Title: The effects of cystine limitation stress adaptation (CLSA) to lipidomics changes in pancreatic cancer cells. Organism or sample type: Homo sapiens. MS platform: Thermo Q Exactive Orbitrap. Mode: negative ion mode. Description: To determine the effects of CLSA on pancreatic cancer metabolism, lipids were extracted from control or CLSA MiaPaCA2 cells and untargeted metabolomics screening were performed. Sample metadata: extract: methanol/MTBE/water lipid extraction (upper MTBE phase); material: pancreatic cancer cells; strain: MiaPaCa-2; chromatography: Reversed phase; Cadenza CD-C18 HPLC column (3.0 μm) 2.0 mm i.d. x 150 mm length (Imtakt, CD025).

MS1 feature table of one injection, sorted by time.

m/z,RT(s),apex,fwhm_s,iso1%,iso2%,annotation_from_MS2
872.6446,1548,3.2e6,14,52,15,
873.6850,1548,9.7e5,19,-,-,
856.6949,1551,5.5e7,12,57,17,
668.6221,1551,5.2e6,11,48,12,
825.4186,1551,2.9e6,11,41,-,
771.6436,1551,2.4e6,11,48,-,
712.6504,1551,1.5e6,11,52,-,
808.4286,1551,1.0e6,11,46,-,
900.7118,1551,9.4e5,14,49,-,
1194.8124,1551,8.8e5,11,56,-,
874.6950,1555,2.4e6,19,51,15,
840.6554,1555,1.4e6,12,45,-,
669.5699,1557,7.0e6,12,-,-,
680.6242,1560,2.1e7,12,48,11,
697.6142,1560,1.3e6,12,46,-,
748.6132,1560,9.7e5,12,-,-,
248.9607,1560,9.3e5,40,-,-,
1032.7626,1564,1.7e6,16,62,-,
678.6451,1567,2.3e6,13,49,11,
942.7251,1570,3.1e6,13,59,23,
814.6373,1570,1.1e6,13,-,-,
710.6314,1570,9.3e5,19,-,-,C43H84NO6-
861.7136,1570,8.9e5,13,56,-,
873.7133,1574,1.9e6,13,49,-,
848.6816,1574,1.0e6,13,55,-,
720.6551,1577,2.2e7,12,49,14,
916.7068,1577,2.7e6,19,51,17,
737.6450,1577,1.4e6,9,49,-,
788.6446,1577,1.3e6,12,42,-,
854.6712,1582,5.7e6,12,58,17,
870.7105,1582,2.4e6,9,57,19,
1209.8312,1582,1.2e6,12,-,-,
682.6400,1582,8.4e5,15,-,-,
890.6904,1589,9.1e5,12,39,-,
694.6396,1592,1.5e8,11,48,12,
762.6285,1592,4.3e6,11,44,13,
1046.7775,1592,3.6e6,11,60,-,C56H107NO13 [M+HCOO]-
711.6295,1592,3.5e6,11,56,12,
1345.2754,1592,2.1e6,8,-,-,
648.6268,1592,1.8e6,11,56,-,
